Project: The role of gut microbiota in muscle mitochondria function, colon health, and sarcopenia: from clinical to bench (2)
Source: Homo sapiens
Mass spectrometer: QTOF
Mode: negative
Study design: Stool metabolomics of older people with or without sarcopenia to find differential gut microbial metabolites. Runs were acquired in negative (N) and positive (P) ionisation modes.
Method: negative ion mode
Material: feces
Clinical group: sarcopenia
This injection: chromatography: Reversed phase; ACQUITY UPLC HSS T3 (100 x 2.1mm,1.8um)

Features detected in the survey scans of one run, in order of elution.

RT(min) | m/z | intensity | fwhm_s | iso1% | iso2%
4.78 | 213.112 | 3.4e2 | 8 | - | -
4.79 | 259.060 | 1.2e3 | 7 | - | -
4.79 | 246.074 | 3.4e2 | 4 | - | -
4.80 | 319.128 | 3.4e2 | 2 | - | -
4.81 | 417.157 | 1.0e3 | 3 | - | -
4.81 | 255.115 | 3.0e2 | 2 | - | -
4.82 | 173.013 | 3.7e2 | 10 | - | -
4.82 | 682.307 | 3.1e2 | 2 | - | -
4.82 | 122.894 | 3.0e2 | 4 | - | -
4.83 | 189.957 | 4.3e2 | 25 | - | -
4.83 | 287.150 | 4.1e2 | 2 | - | -
4.84 | 238.108 | 5.7e2 | 2 | - | -
4.85 | 387.184 | 7.9e2 | 3 | - | -
4.85 | 115.077 | 5.4e2 | 26 | - | -
4.86 | 445.188 | 1.3e3 | 3 | 28 | -
4.86 | 296.616 | 8.3e2 | 6 | - | -
4.86 | 245.564 | 5.0e2 | 10 | - | -
4.86 | 201.889 | 4.3e2 | 15 | - | -
4.86 | 377.123 | 3.7e2 | 5 | - | -
4.87 | 407.279 | 4.8e2 | 2 | - | -
4.88 | 443.174 | 9.6e2 | 4 | - | -
4.88 | 290.139 | 5.2e2 | 2 | - | -
4.88 | 414.120 | 4.3e2 | 3 | - | -
4.89 | 193.050 | 6.0e2 | 3 | - | -
4.89 | 459.168 | 5.0e2 | 7 | - | -
4.90 | 599.260 | 7.3e2 | 3 | - | -
4.90 | 572.241 | 6.0e2 | 3 | - | -
4.90 | 596.285 | 5.7e2 | 3 | - | -
4.90 | 634.231 | 4.7e2 | 2 | - | -
4.90 | 134.895 | 3.4e2 | 21 | - | -
4.90 | 229.082 | 3.4e2 | 4 | - | -
4.90 | 268.953 | 3.3e2 | 4 | - | -
4.91 | 522.305 | 1.1e3 | 3 | 25 | -
4.91 | 125.874 | 5.4e2 | 28 | - | -
4.91 | 158.847 | 4.0e2 | 7 | - | -
4.91 | 253.827 | 2.9e2 | 14 | - | -
4.91 | 429.195 | 4.6e2 | 5 | - | -
4.91 | 655.296 | 4.2e2 | 20 | - | -
4.91 | 246.073 | 3.2e2 | 8 | - | -
4.92 | 173.013 | 3.1e2 | 8 | - | -
4.93 | 255.150 | 8.1e2 | 3 | - | -
4.93 | 301.144 | 6.2e2 | 3 | - | -
4.93 | 364.139 | 5.2e2 | 3 | - | -
4.93 | 287.176 | 4.5e2 | 2 | - | -
4.94 | 426.190 | 4.8e2 | 3 | - | -
4.94 | 399.170 | 4.3e2 | 2 | - | -
4.94 | 500.203 | 3.3e2 | 4 | - | -
4.94 | 122.894 | 2.6e2 | 2 | - | -
4.95 | 119.947 | 4.4e2 | 8 | - | -
4.95 | 385.092 | 4.2e2 | 4 | - | -
4.95 | 436.236 | 3.8e2 | 2 | - | -
4.95 | 170.884 | 3.8e2 | 9 | - | -
4.96 | 253.051 | 6.2e2 | 3 | - | -
4.96 | 386.088 | 4.6e2 | 3 | - | -
4.96 | 245.895 | 3.3e2 | 13 | - | -
4.96 | 138.019 | 1.2e3 | 15 | - | -
4.96 | 536.322 | 1.1e3 | 3 | - | -
4.96 | 341.104 | 1.1e3 | 3 | - | -
4.96 | 551.232 | 7.6e2 | 3 | - | -
4.97 | 272.092 | 6.4e2 | 2 | - | -
4.97 | 983.990 | 3.7e2 | 43 | - | -
4.98 | 508.326 | 8.4e2 | 2 | - | -
4.99 | 531.221 | 1.5e3 | 3 | 32 | -
4.99 | 413.197 | 1.5e3 | 3 | 24 | -
4.99 | 269.175 | 1.0e3 | 3 | - | -
4.99 | 243.898 | 6.8e2 | 16 | - | -
4.99 | 347.041 | 4.2e2 | 10 | - | -
4.99 | 187.134 | 3.5e2 | 4 | - | -
5.00 | 343.085 | 9.6e2 | 4 | - | -
5.00 | 177.845 | 5.3e2 | 28 | - | -
5.00 | 356.207 | 4.4e2 | 3 | - | -
5.01 | 217.850 | 5.5e2 | 26 | - | -
5.01 | 192.958 | 8.3e2 | 27 | - | -
5.01 | 222.832 | 6.8e2 | 24 | - | -
5.01 | 981.015 | 3.1e2 | 39 | - | -
5.02 | 127.871 | 4.4e2 | 23 | - | -
5.02 | 184.878 | 3.6e2 | 5 | - | -
5.02 | 255.065 | 3.4e2 | 2 | - | -
5.03 | 201.113 | 1.5e3 | 3 | - | -
5.04 | 408.252 | 4.7e2 | 5 | - | -
5.04 | 432.295 | 3.6e2 | 2 | - | -
5.04 | 210.950 | 3.4e2 | 10 | - | -
5.05 | 435.271 | 9.2e2 | 3 | - | -
5.05 | 464.300 | 8.4e2 | 3 | - | -
5.05 | 247.155 | 3.2e2 | 7 | - | -
5.06 | 285.040 | 6.8e2 | 4 | - | -
5.06 | 283.025 | 7.8e2 | 5 | - | -
5.06 | 253.073 | 4.8e2 | 8 | - | -
5.07 | 383.153 | 1.2e3 | 3 | - | -
5.07 | 215.069 | 1.1e3 | 3 | - | -
5.07 | 387.180 | 1.0e3 | 2 | - | -
5.07 | 319.948 | 1.0e3 | 3 | - | -
5.07 | 357.922 | 8.1e2 | 3 | - | -
5.07 | 175.076 | 7.8e2 | 2 | - | -
5.07 | 149.097 | 6.1e2 | 2 | - | -
5.07 | 294.030 | 5.9e2 | 2 | - | -
5.07 | 251.045 | 4.7e2 | 2 | - | -
5.07 | 301.202 | 3.9e2 | 3 | - | -
5.07 | 413.938 | 3.6e2 | 2 | - | -
5.07 | 572.263 | 3.6e2 | 3 | - | -
5.07 | 117.929 | 3.4e2 | 7 | - | -
5.08 | 317.951 | 1.7e3 | 3 | - | -
5.08 | 238.073 | 1.2e3 | 4 | - | -
5.08 | 278.062 | 6.8e2 | 2 | - | -
5.08 | 229.063 | 4.8e2 | 2 | - | -
5.08 | 461.191 | 2.6e2 | 3 | - | -
5.09 | 252.572 | 1.7e3 | 8 | - | -
5.09 | 561.196 | 4.0e2 | 3 | - | -
5.09 | 262.111 | 3.5e2 | 8 | - | -
5.09 | 199.763 | 3.0e2 | 6 | - | -
5.10 | 273.170 | 3.9e2 | 5 | - | -
5.11 | 565.321 | 1.4e3 | 3 | 24 | -
5.11 | 533.320 | 4.4e2 | 2 | - | -
5.11 | 254.949 | 3.7e2 | 5 | - | -
5.12 | 195.933 | 7.7e2 | 27 | - | -
5.12 | 443.256 | 6.8e2 | 3 | - | -
5.12 | 256.822 | 4.3e2 | 28 | - | -
5.14 | 551.233 | 6.3e2 | 3 | - | -
5.14 | 117.929 | 4.3e2 | 7 | - | -
5.14 | 241.144 | 4.2e2 | 11 | - | -
5.15 | 304.077 | 9.5e2 | 3 | - | -
5.15 | 222.952 | 9.3e2 | 30 | - | -
5.15 | 429.195 | 3.1e2 | 3 | - | -
5.16 | 390.057 | 4.7e2 | 2 | - | -
5.16 | 261.813 | 3.1e2 | 4 | - | -
5.16 | 447.204 | 6.6e2 | 5 | - | -
5.17 | 491.285 | 8.5e2 | 9 | - | -
5.17 | 500.268 | 6.7e2 | 3 | - | -
5.17 | 258.819 | 4.1e2 | 26 | - | -
5.18 | 259.816 | 1.7e3 | 28 | - | -
5.18 | 201.834 | 9.7e2 | 27 | - | -
5.18 | 198.907 | 5.4e2 | 27 | - | -
5.18 | 423.274 | 5.2e2 | 4 | - | -
5.18 | 297.983 | 5.1e2 | 9 | - | -
5.18 | 197.903 | 4.6e2 | 27 | - | -
5.18 | 119.948 | 3.7e2 | 9 | - | -
5.18 | 201.888 | 3.5e2 | 8 | - | -
5.18 | 198.808 | 2.6e2 | 5 | - | -
5.19 | 170.885 | 4.2e2 | 12 | - | -
5.19 | 253.827 | 3.6e2 | 10 | - | -
5.19 | 173.012 | 3.0e2 | 6 | - | -
5.20 | 223.841 | 8.5e2 | 27 | - | -
5.20 | 201.025 | 5.4e2 | 34 | - | -
5.21 | 222.830 | 4.9e2 | 7 | - | -
5.21 | 431.209 | 4.3e2 | 3 | - | -
5.21 | 249.977 | 4.1e2 | 6 | - | -
5.21 | 215.129 | 3.2e2 | 9 | - | -
5.21 | 129.092 | 3.1e2 | 3 | - | -
5.21 | 119.037 | 2.8e2 | 7 | - | -
5.21 | 238.077 | 2.6e2 | 3 | - | -
5.21 | 166.866 | 4.4e2 | 26 | - | -
5.22 | 566.104 | 1.3e3 | 2 | - | -
5.22 | 487.265 | 5.5e2 | 2 | - | -
5.22 | 463.222 | 5.1e2 | 2 | - | -
5.22 | 525.214 | 4.0e2 | 2 | - | -
5.22 | 243.160 | 3.8e2 | 31 | - | -
5.22 | 213.113 | 3.6e2 | 13 | - | -
5.23 | 811.534 | 1.2e3 | 2 | - | -
5.23 | 501.250 | 5.7e2 | 2 | - | -
5.23 | 467.297 | 4.5e2 | 2 | - | -
5.23 | 127.113 | 4.0e2 | 12 | - | -
5.23 | 483.235 | 4.0e2 | 13 | - | -
5.24 | 429.194 | 7.5e2 | 5 | - | -
5.25 | 168.030 | 6.9e2 | 10 | - | -
5.26 | 581.403 | 9.5e2 | 5 | - | -
5.26 | 504.269 | 2.4e2 | 4 | - | -
5.26 | 467.235 | 9.5e2 | 5 | - | -
5.26 | 535.144 | 7.5e2 | 4 | - | -
5.26 | 951.480 | 4.5e2 | 3 | - | -
5.27 | 550.185 | 1.2e3 | 4 | 34 | -
5.27 | 571.217 | 8.1e2 | 5 | - | -
5.27 | 507.203 | 6.9e2 | 2 | - | -
5.27 | 521.272 | 6.6e2 | 4 | - | -
5.27 | 381.227 | 5.8e2 | 2 | - | -
5.27 | 505.251 | 4.8e2 | 4 | - | -
5.27 | 566.123 | 4.5e2 | 3 | - | -
5.27 | 521.232 | 3.7e2 | 3 | - | -
5.27 | 556.242 | 3.0e2 | 3 | - | -
5.28 | 916.507 | 9.7e2 | 3 | 63 | -
5.28 | 536.140 | 5.4e2 | 4 | - | -
5.28 | 555.238 | 5.0e2 | 4 | - | -
5.28 | 508.228 | 4.7e2 | 3 | - | -
5.28 | 385.185 | 4.6e2 | 4 | - | -
5.28 | 868.476 | 4.2e2 | 2 | - | -
5.28 | 582.408 | 3.4e2 | 4 | - | -
5.28 | 427.178 | 2.7e2 | 2 | - | -
5.29 | 466.241 | 6.0e2 | 5 | - | -
5.29 | 158.847 | 4.6e2 | 24 | - | -
5.30 | 373.185 | 4.7e2 | 3 | - | -
5.30 | 103.977 | 4.6e2 | 6 | - | -
5.30 | 489.281 | 1.0e3 | 6 | - | -
5.30 | 162.806 | 3.4e2 | 3 | - | -
5.31 | 450.270 | 7.6e2 | 4 | - | -
5.31 | 527.295 | 4.5e2 | 2 | - | -
5.32 | 393.194 | 8.1e2 | 14 | - | -
5.32 | 115.077 | 8.0e2 | 4 | - | -
5.32 | 209.079 | 7.2e2 | 3 | - | -
5.32 | 285.065 | 6.4e2 | 2 | - | -
5.33 | 423.250 | 5.4e2 | 4 | - | -
5.34 | 421.257 | 3.5e2 | 2 | - | -
5.35 | 222.831 | 4.6e2 | 3 | - | -
5.35 | 138.019 | 3.5e2 | 9 | - | -
5.35 | 296.617 | 1.4e3 | 8 | 40 | -
5.35 | 177.845 | 4.1e2 | 23 | - | -
5.35 | 258.819 | 4.1e2 | 23 | - | -
5.36 | 217.850 | 5.2e2 | 11 | - | -
5.36 | 266.606 | 3.4e2 | 8 | - | -
5.37 | 445.189 | 1.2e3 | 3 | - | -
5.37 | 607.311 | 8.3e2 | 4 | - | -
5.37 | 203.832 | 6.9e2 | 25 | - | -
5.37 | 670.304 | 3.1e2 | 4 | - | -
5.38 | 297.983 | 5.6e2 | 9 | - | -
5.38 | 125.874 | 5.1e2 | 10 | - | -
5.38 | 643.288 | 3.6e2 | 3 | - | -
5.39 | 299.979 | 3.4e2 | 7 | - | -
5.39 | 261.813 | 2.8e2 | 4 | - | -
5.40 | 271.155 | 4.6e2 | 4 | - | -
5.40 | 487.282 | 4.4e2 | 5 | - | -
5.40 | 166.866 | 4.1e2 | 9 | - | -
5.40 | 255.121 | 3.4e2 | 5 | - | -
5.40 | 637.286 | 3.1e2 | 2 | - | -
5.41 | 253.065 | 6.0e2 | 9 | - | -
5.41 | 179.841 | 4.7e2 | 54 | - | -
5.41 | 173.013 | 3.0e2 | 7 | - | -
5.41 | 981.014 | 3.0e2 | 9 | - | -
5.42 | 511.282 | 5.0e2 | 4 | - | -
5.42 | 253.827 | 3.6e2 | 10 | - | -
5.43 | 146.966 | 1.4e3 | 61 | - | -
5.43 | 192.958 | 9.0e2 | 11 | - | -
5.44 | 243.899 | 7.5e2 | 9 | - | -
5.44 | 574.278 | 4.3e2 | 5 | - | -
5.44 | 983.989 | 3.3e2 | 16 | - | -
5.45 | 222.835 | 4.2e2 | 5 | - | -
5.45 | 245.895 | 3.9e2 | 6 | - | -
5.45 | 194.956 | 3.8e2 | 8 | - | -
5.45 | 201.889 | 3.2e2 | 6 | - | -
5.45 | 119.947 | 4.1e2 | 9 | - | -
5.45 | 216.880 | 2.4e2 | 6 | - | -
5.46 | 141.017 | 8.3e2 | 24 | - | -
5.46 | 194.928 | 8.3e2 | 12 | - | -
5.46 | 570.338 | 5.6e2 | 3 | - | -
5.46 | 170.885 | 4.4e2 | 9 | - | -
5.46 | 201.025 | 3.8e2 | 23 | - | -
5.47 | 256.821 | 4.7e2 | 23 | - | -
5.47 | 158.847 | 3.6e2 | 18 | - | -
5.48 | 287.611 | 1.5e3 | 17 | 41 | -
5.48 | 193.816 | 5.0e2 | 56 | - | -
5.48 | 569.313 | 3.0e2 | 2 | - | -
5.48 | 363.941 | 2.7e2 | 7 | - | -
5.49 | 164.836 | 1.4e3 | 57 | - | -
5.49 | 379.212 | 6.9e2 | 3 | - | -
5.50 | 566.104 | 1.5e3 | 3 | 25 | 92
5.50 | 463.222 | 1.4e3 | 3 | 30 | -
5.50 | 225.113 | 1.1e3 | 4 | - | -
5.50 | 181.123 | 1.1e3 | 3 | - | -
5.50 | 501.251 | 1.0e3 | 4 | 39 | -
5.50 | 487.266 | 8.2e2 | 4 | 39 | -
5.50 | 442.190 | 3.8e2 | 4 | - | -
5.50 | 563.251 | 3.8e2 | 3 | - | -
5.50 | 542.183 | 3.7e2 | 2 | - | -
5.50 | 490.241 | 1.5e3 | 3 | 33 | -
5.50 | 525.212 | 1.1e3 | 3 | - | -
5.50 | 833.515 | 6.7e2 | 2 | - | -
5.50 | 570.099 | 5.2e2 | 2 | - | -
5.50 | 569.200 | 4.2e2 | 2 | - | -
5.51 | 335.124 | 8.2e2 | 3 | - | -
5.51 | 396.993 | 6.3e2 | 3 | - | -
5.51 | 434.967 | 5.3e2 | 2 | - | -
5.51 | 433.900 | 3.5e2 | 2 | - | -
5.51 | 248.129 | 3.3e2 | 3 | - | -
5.52 | 317.113 | 1.2e3 | 3 | - | -
5.52 | 387.201 | 8.9e2 | 4 | - | -
5.52 | 607.312 | 8.0e2 | 3 | - | -
5.52 | 432.969 | 5.9e2 | 2 | - | -
5.52 | 431.901 | 4.9e2 | 2 | - | -
5.52 | 637.322 | 3.4e2 | 5 | - | -
5.52 | 165.020 | 3.3e2 | 3 | - | -
5.52 | 545.278 | 2.7e2 | 3 | - | -
5.53 | 174.997 | 1.5e3 | 4 | - | -
5.53 | 637.286 | 3.3e2 | 2 | - | -
5.54 | 423.274 | 6.8e2 | 2 | - | -
5.54 | 253.827 | 3.8e2 | 11 | - | -
5.54 | 249.977 | 3.7e2 | 8 | - | -
5.54 | 459.250 | 3.2e2 | 2 | - | -
5.55 | 505.326 | 1.2e3 | 3 | - | -
5.55 | 653.281 | 3.7e2 | 2 | - | -
5.55 | 103.977 | 2.3e2 | 4 | - | -
5.55 | 521.322 | 1.3e3 | 3 | - | -
5.56 | 201.834 | 8.9e2 | 25 | - | -
5.56 | 119.947 | 4.1e2 | 11 | - | -
5.56 | 222.834 | 3.8e2 | 4 | - | -
5.57 | 470.258 | 6.9e2 | 3 | - | -
5.57 | 191.035 | 6.2e2 | 2 | - | -
5.58 | 195.933 | 8.2e2 | 11 | - | -
5.58 | 198.907 | 6.0e2 | 23 | - | -
5.59 | 327.217 | 7.7e2 | 8 | - | -
5.59 | 220.846 | 5.6e2 | 13 | - | -
5.59 | 201.889 | 2.9e2 | 5 | - | -
5.60 | 166.866 | 5.0e2 | 11 | - | -
5.60 | 197.904 | 6.5e2 | 13 | - | -
5.60 | 125.874 | 4.1e2 | 12 | - | -
5.60 | 385.169 | 3.1e2 | 3 | - | -
5.61 | 222.952 | 1.1e3 | 24 | - | -
5.61 | 129.092 | 9.9e2 | 19 | - | -
5.62 | 215.129 | 1.3e3 | 3 | - | -
5.62 | 201.802 | 9.9e2 | 57 | - | -
5.62 | 417.320 | 3.2e2 | 8 | - | -
5.63 | 259.816 | 1.6e3 | 26 | - | -
5.63 | 288.113 | 3.6e2 | 6 | - | -
5.64 | 172.994 | 1.4e3 | 4 | - | -
5.65 | 223.840 | 8.7e2 | 12 | - | -
5.65 | 467.298 | 5.1e2 | 2 | - | -
5.65 | 553.335 | 4.1e2 | 2 | - | -
5.65 | 261.170 | 3.8e2 | 14 | - | -
5.65 | 188.137 | 3.8e2 | 6 | - | -
5.66 | 439.228 | 8.5e2 | 3 | - | -
5.66 | 463.269 | 5.6e2 | 4 | - | -
5.66 | 173.012 | 3.9e2 | 10 | - | -
5.66 | 268.953 | 3.0e2 | 12 | - | -
5.67 | 496.272 | 1.2e3 | 4 | 32 | -
5.67 | 243.159 | 3.5e2 | 8 | - | -
5.67 | 317.149 | 3.0e2 | 4 | - | -
5.67 | 255.159 | 2.9e2 | 4 | - | -
5.68 | 266.606 | 1.0e3 | 7 | - | -
5.68 | 423.273 | 7.0e2 | 6 | - | -
5.68 | 466.263 | 6.8e2 | 7 | - | -
5.68 | 127.871 | 3.2e2 | 9 | - | -
5.69 | 185.118 | 1.2e3 | 25 | - | -
5.69 | 243.899 | 9.0e2 | 11 | - | -
5.69 | 442.190 | 8.7e2 | 4 | 41 | -
5.69 | 210.949 | 5.4e2 | 10 | - | -
5.69 | 241.144 | 3.8e2 | 24 | - | -
5.69 | 363.940 | 3.6e2 | 8 | - | -
5.70 | 127.113 | 9.1e2 | 26 | - | -
5.70 | 199.133 | 5.9e2 | 19 | - | -
5.70 | 415.215 | 4.7e2 | 2 | - | -
5.70 | 201.149 | 3.3e2 | 5 | - | -
5.70 | 431.883 | 8.2e2 | 3 | - | -
5.71 | 429.886 | 8.4e2 | 3 | - | -
5.71 | 413.255 | 4.4e2 | 2 | - | -
5.72 | 467.235 | 9.2e2 | 2 | - | -
5.72 | 503.266 | 8.5e2 | 2 | - | -
5.72 | 571.216 | 7.0e2 | 6 | - | -
5.72 | 440.275 | 4.3e2 | 2 | - | -
5.72 | 267.107 | 3.1e2 | 6 | - | -
5.73 | 572.115 | 1.3e3 | 6 | 30 | -
5.73 | 409.189 | 6.5e2 | 4 | - | -
5.73 | 550.185 | 6.1e2 | 6 | - | -
5.73 | 951.479 | 3.8e2 | 4 | - | -
5.73 | 428.174 | 3.5e2 | 4 | - | -
5.74 | 448.254 | 6.1e2 | 10 | - | -
5.74 | 183.139 | 5.1e2 | 16 | - | -
5.74 | 555.308 | 4.6e2 | 2 | - | -
5.74 | 489.204 | 3.3e2 | 3 | - | -
5.74 | 958.474 | 3.1e2 | 3 | - | -
5.75 | 853.520 | 8.1e2 | 3 | 47 | -
5.75 | 426.212 | 5.2e2 | 2 | - | -
5.75 | 467.298 | 3.3e2 | 3 | - | -
5.75 | 521.272 | 1.4e3 | 5 | 35 | -
5.75 | 868.476 | 7.7e2 | 3 | 49 | -
5.76 | 555.240 | 4.7e2 | 5 | - | -
5.76 | 487.207 | 4.1e2 | 2 | - | -
5.76 | 589.189 | 3.7e2 | 3 | - | -
5.77 | 512.267 | 6.1e2 | 4 | - | -
5.77 | 476.300 | 4.9e2 | 2 | - | -
5.77 | 528.279 | 4.0e2 | 5 | - | -
5.77 | 529.282 | 3.4e2 | 5 | - | -
5.77 | 521.233 | 3.4e2 | 5 | - | -
5.78 | 227.129 | 1.4e3 | 6 | - | -
5.78 | 538.320 | 5.3e2 | 3 | - | -
5.79 | 527.228 | 1.4e3 | 3 | 27 | -
5.80 | 811.533 | 9.9e2 | 3 | 48 | -
5.80 | 835.531 | 7.7e2 | 2 | - | -
5.80 | 595.419 | 4.5e2 | 6 | - | -
5.80 | 522.306 | 9.0e2 | 3 | - | -
5.80 | 616.331 | 8.9e2 | 2 | - | -
5.80 | 589.309 | 8.9e2 | 3 | - | -
5.81 | 164.836 | 1.3e3 | 66 | - | -
5.81 | 489.282 | 9.6e2 | 3 | - | -
5.82 | 243.160 | 3.0e2 | 2 | - | -
5.83 | 429.195 | 4.7e2 | 7 | - | -
5.84 | 583.268 | 4.3e2 | 2 | - | -
5.84 | 536.322 | 4.1e2 | 2 | - | -
5.84 | 253.827 | 3.5e2 | 5 | - | -
5.84 | 216.881 | 2.5e2 | 3 | - | -
5.84 | 173.118 | 2.5e2 | 4 | - | -
5.85 | 506.311 | 8.7e2 | 3 | - | -
5.85 | 297.113 | 4.7e2 | 2 | - | -
5.85 | 210.949 | 3.1e2 | 2 | - | -
5.85 | 125.874 | 2.6e2 | 3 | - | -
5.85 | 360.108 | 9.3e2 | 3 | - | -
5.85 | 517.325 | 4.9e2 | 2 | - | -
5.85 | 513.341 | 4.8e2 | 2 | - | -
5.86 | 484.272 | 6.0e2 | 3 | - | -
5.86 | 572.240 | 3.2e2 | 2 | - | -
5.87 | 569.106 | 5.1e2 | 3 | - | -
5.87 | 569.202 | 3.4e2 | 2 | - | -
5.87 | 671.390 | 3.1e2 | 2 | - | -
5.87 | 363.941 | 2.8e2 | 7 | - | -
5.88 | 530.128 | 1.1e3 | 4 | 27 | 77
